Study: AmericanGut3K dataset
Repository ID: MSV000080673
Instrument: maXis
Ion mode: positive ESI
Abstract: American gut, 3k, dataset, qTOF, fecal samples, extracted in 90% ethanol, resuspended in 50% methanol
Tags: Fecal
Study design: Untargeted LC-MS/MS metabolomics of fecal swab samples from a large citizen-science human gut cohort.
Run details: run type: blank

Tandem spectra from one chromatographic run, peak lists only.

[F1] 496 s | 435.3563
433.2924 (42), 433.1732 (47), 382.1556 (45), 365.2718 (38), 354.1810 (37), 299.0004 (37), 268.0841 (37), 267.1591 (42), 252.9905 (35), 230.9961 (38), 229.0028 (119), 213.1443 (47), 213.0132 (38), 201.0011 (54), 198.9712 (40), 184.8897 (40), 147.0556 (49), 131.0264 (51), 116.9937 (31), 100.9855 (49), 98.9842 (999), 95.0861 (49)

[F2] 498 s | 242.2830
242.2856 (999), 225.1563 (19), 132.8933 (13), 127.1491 (16), 85.1011 (102)

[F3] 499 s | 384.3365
382.3339 (202), 366.1534 (202), 343.0067 (174), 338.3415 (999), 324.3325 (220), 321.8161 (238), 303.3069 (311), 301.8736 (165), 297.1165 (321), 270.8687 (202), 205.1810 (183), 147.0606 (238), 139.9769 (257), 121.1021 (302), 111.1176 (174), 97.1022 (165), 86.0616 (238)

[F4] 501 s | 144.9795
144.9815 (243), 131.9617 (110), 123.9644 (32), 122.9693 (23), 121.9660 (999)

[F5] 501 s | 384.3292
384.3295 (999), 382.3969 (25), 382.3273 (20), 368.9560 (31), 341.1966 (15), 340.8126 (19), 339.3383 (15), 338.3386 (99), 338.1774 (30), 322.3207 (27), 301.2936 (17), 293.9896 (29), 268.2550 (21), 245.2223 (24), 182.8783 (33), 171.1374 (20), 169.1225 (22), 164.0405 (30), 157.1199 (16), 149.1340 (36), 123.0078 (21), 97.1023 (24)

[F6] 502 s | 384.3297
384.3290 (999), 382.3342 (19), 382.2984 (24), 338.3423 (113), 321.3182 (30), 313.7769 (20), 303.8564 (16), 265.1286 (17), 225.1053 (20), 165.0545 (23), 163.1492 (24), 137.0576 (14), 128.1191 (23), 123.1132 (29), 121.0698 (25), 92.0509 (14)

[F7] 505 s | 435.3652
433.2910 (63), 433.2407 (38), 426.8222 (41), 419.3584 (31), 417.2174 (31), 352.1803 (25), 338.3225 (29), 283.0692 (29), 264.8292 (40), 243.1197 (45), 230.9725 (26), 230.0070 (30), 228.9999 (60), 228.7668 (40), 214.9897 (90), 211.9907 (38), 197.0097 (60), 191.0163 (29), 168.0903 (42), 164.9864 (29), 116.9966 (131), 98.9845 (999)

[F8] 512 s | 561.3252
561.3237 (999), 559.5247 (178), 559.4821 (114), 559.3845 (562), 525.7507 (81), 515.2990 (91), 502.3312 (131), 451.3210 (128), 392.9721 (71), 373.0363 (101), 359.1853 (128), 311.2946 (77), 310.3078 (198), 301.8639 (87), 299.8092 (67), 282.2808 (161), 263.1469 (77), 262.7818 (84), 230.8666 (87), 175.1178 (81), 162.9086 (77), 115.0771 (81)

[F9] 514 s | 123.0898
123.0897 (999), 100.9451 (156), 99.9495 (183), 84.9156 (229), 83.0588 (220), 82.9388 (339), 80.9920 (312)

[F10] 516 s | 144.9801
144.9818 (354), 131.9609 (114), 123.9640 (21), 121.9657 (999)

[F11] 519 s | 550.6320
550.6307 (999), 548.6168 (65), 547.3550 (77), 530.7466 (65), 495.0219 (74), 402.0970 (67), 313.2998 (120), 311.2813 (84), 297.2625 (98), 296.2537 (103), 282.2769 (125), 268.2336 (62), 207.1214 (62), 200.1195 (67), 178.0929 (67), 177.1068 (65), 146.0858 (62), 143.1103 (67), 135.1122 (89), 123.1208 (65), 118.0857 (65), 117.0896 (67)

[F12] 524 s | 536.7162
529.5787 (92), 489.7979 (95), 487.3154 (86), 371.1157 (104), 313.1966 (82), 311.2985 (153), 299.3049 (330), 297.0871 (202), 283.2856 (312), 282.2791 (999), 255.2706 (79), 255.1531 (86), 243.0802 (86), 233.1829 (101), 221.1178 (89), 198.9744 (82), 185.1175 (92), 176.1338 (79), 117.0920 (79), 108.0861 (92), 87.0459 (82), 81.0302 (186)

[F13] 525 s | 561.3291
561.3254 (999), 559.5139 (430), 559.3808 (727), 558.6086 (103), 523.3334 (87), 515.3131 (81), 429.7921 (94), 383.3327 (81), 383.2428 (142), 375.3362 (97), 310.3103 (175), 309.3277 (91), 282.2732 (278), 281.3046 (94), 233.1707 (107), 227.1243 (116), 205.9877 (120), 188.1652 (126), 175.1382 (113), 146.9111 (103), 133.0903 (84), 124.0936 (149)

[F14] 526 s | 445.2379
445.2428 (999), 443.3282 (350), 443.2758 (196), 443.2302 (41), 443.1454 (41), 441.9589 (57), 431.1024 (82), 430.0804 (51), 400.1941 (54), 399.2094 (142), 341.0393 (51), 325.2429 (54), 323.0662 (54), 310.9684 (93), 278.8235 (64), 276.9361 (41), 260.8663 (100), 231.2110 (93), 224.9059 (106), 183.0662 (54), 149.0132 (41), 82.9443 (59)

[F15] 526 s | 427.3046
427.3011 (999), 425.3651 (100), 425.3040 (63), 425.2158 (53), 410.2319 (63), 409.3767 (94), 361.8206 (66), 359.7817 (94), 337.1938 (69), 333.1563 (53), 301.0893 (60), 298.1071 (66), 289.1735 (91), 288.1911 (66), 244.8477 (50), 131.0872 (85), 124.0866 (66), 107.0854 (63)

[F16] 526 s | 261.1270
245.0988 (722), 243.1330 (999), 226.9020 (500), 122.0584 (749), 102.0929 (694), 87.0429 (638), 81.0702 (444)

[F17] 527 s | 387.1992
387.2002 (999), 385.2924 (228), 385.2590 (406), 385.1422 (50), 385.0906 (67), 341.1855 (85), 340.3510 (64), 339.3274 (73), 231.1780 (50), 214.9380 (73), 179.1788 (61), 151.1440 (85), 133.0778 (93), 97.1035 (55)

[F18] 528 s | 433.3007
433.2978 (792), 431.2483 (75), 297.1048 (52), 281.1038 (99), 267.0870 (119), 250.9652 (42), 247.0183 (67), 232.9919 (51), 231.0126 (57), 229.0019 (123), 215.9857 (40), 214.9825 (130), 214.0063 (82), 213.0047 (150), 210.9942 (83), 198.9915 (175), 197.0122 (171), 194.9948 (89), 192.9805 (37), 179.0050 (52), 164.9844 (62), 98.9836 (999)

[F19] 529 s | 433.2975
433.2961 (999), 267.0889 (203), 231.0122 (54), 229.0008 (239), 216.9985 (101), 214.9914 (131), 213.0075 (161), 210.9884 (114), 200.9821 (98), 198.9928 (78), 198.0092 (60), 197.9709 (107), 197.0140 (210), 196.9751 (90), 195.9993 (76), 194.9981 (97), 181.0011 (59), 178.9996 (277), 169.0409 (76), 119.0856 (76), 116.9909 (67), 98.9836 (671)

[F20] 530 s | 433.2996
433.2990 (999), 351.1883 (62), 281.1060 (59), 267.0904 (59), 247.0123 (82), 232.9938 (77), 231.0129 (48), 229.0005 (203), 214.9850 (109), 213.0079 (202), 199.9923 (31), 198.9924 (125), 197.0114 (185), 196.9748 (65), 195.9945 (34), 194.9954 (128), 182.9932 (29), 180.9824 (74), 179.0010 (118), 164.9864 (31), 116.9955 (29), 98.9839 (230)

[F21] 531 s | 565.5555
563.7940 (79), 563.3677 (158), 563.3279 (82), 562.3794 (189), 562.3323 (127), 516.0837 (102), 368.2040 (79), 342.7794 (85), 327.8374 (96), 327.3368 (73), 314.9740 (73), 311.3186 (192), 310.3107 (483), 309.2276 (76), 299.3294 (102), 283.2784 (107), 282.2766 (999), 281.2592 (93), 226.9028 (76), 186.1250 (217), 175.1285 (71), 101.0962 (102)

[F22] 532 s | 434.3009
434.3021 (349), 301.1077 (55), 247.0066 (85), 231.0173 (172), 229.9983 (79), 229.0053 (383), 216.9851 (99), 214.9831 (189), 214.0076 (94), 213.0074 (331), 198.0079 (82), 197.0125 (341), 195.9975 (84), 194.9994 (95), 180.9784 (134), 179.0029 (97), 164.9855 (107), 162.9772 (57), 162.9159 (65), 146.8487 (52), 116.9937 (120), 98.9841 (999)

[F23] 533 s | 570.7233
570.7179 (999), 568.5684 (227), 568.3859 (91), 567.6266 (102), 567.5552 (108), 539.2828 (85), 521.3493 (105), 441.7383 (102), 384.3379 (105), 332.9391 (99), 311.2960 (122), 306.8766 (97), 284.2922 (119), 283.2865 (111), 264.1102 (94), 261.1685 (114), 177.1346 (85), 117.0909 (162), 108.0642 (82), 99.0807 (139), 87.0435 (230), 81.0285 (88)

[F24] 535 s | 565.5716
562.4158 (64), 562.3338 (146), 523.0856 (54), 495.8045 (66), 363.2498 (53), 343.2368 (64), 327.3386 (128), 311.3064 (197), 310.3129 (999), 309.3250 (156), 299.3077 (135), 283.2843 (207), 282.2783 (715), 281.2929 (279), 264.1781 (51), 247.1650 (53), 244.1614 (100), 240.2741 (57), 233.1757 (62), 215.1501 (56), 175.1334 (79), 74.9367 (67)

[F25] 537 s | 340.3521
338.3436 (999), 321.3121 (251), 303.2979 (78), 295.1798 (78), 269.2804 (112), 240.2285 (95), 227.2164 (88), 225.0503 (122), 215.0950 (88), 212.2041 (75), 186.0687 (85), 181.0824 (99), 164.9341 (85), 151.0737 (190), 142.1266 (109), 139.1098 (109), 128.1040 (119), 125.1322 (82), 112.0831 (78), 99.0452 (85), 83.0878 (245), 82.9461 (92)

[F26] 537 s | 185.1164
185.1153 (999), 181.9730 (61), 163.1172 (95), 157.9739 (71), 140.0978 (109), 84.0449 (102)

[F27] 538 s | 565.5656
565.5701 (999), 563.3827 (219), 507.3059 (53), 384.3510 (65), 382.2525 (65), 328.3445 (90), 327.3361 (123), 311.3119 (483), 310.3145 (652), 310.2667 (60), 309.3242 (196), 299.3087 (171), 287.1928 (60), 283.2794 (173), 282.2784 (515), 281.2959 (169), 270.9608 (53), 245.0570 (76), 239.2339 (77), 193.0997 (53), 189.1222 (56), 96.9148 (55)

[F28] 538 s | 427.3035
427.3040 (999), 425.3545 (72), 425.2177 (70), 407.3001 (38), 389.2721 (47), 380.3088 (63), 340.0092 (59), 280.2020 (45), 243.2015 (59), 240.9760 (36), 238.8819 (65), 212.0436 (70), 208.0660 (41), 198.9871 (63), 191.0874 (59), 182.1887 (45), 167.0512 (54), 135.1175 (88), 121.9685 (47), 90.9757 (50), 82.9428 (52)

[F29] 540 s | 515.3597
515.3528 (999), 513.5233 (57), 513.3964 (53), 512.5082 (99), 508.7806 (76), 469.3234 (121), 363.1084 (62), 345.2551 (87), 342.7663 (76), 327.2019 (78), 278.2121 (57), 277.1690 (57), 261.9790 (78), 239.1214 (60), 215.1416 (94), 190.9002 (131), 189.1324 (78), 165.1702 (60), 125.0622 (78), 117.0598 (73), 98.9827 (53), 80.9455 (55)

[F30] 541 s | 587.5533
587.5465 (999), 586.0456 (560), 585.6238 (222), 585.4083 (100), 585.3243 (72), 584.9379 (215), 584.6108 (86), 584.5622 (84), 584.4263 (124), 558.0188 (166), 557.9721 (79), 471.1674 (70), 438.2709 (91), 419.1265 (79), 346.1582 (84), 287.9432 (72), 273.1977 (159), 156.9240 (86), 116.0723 (82), 87.0422 (124), 85.1018 (68), 81.0312 (114)
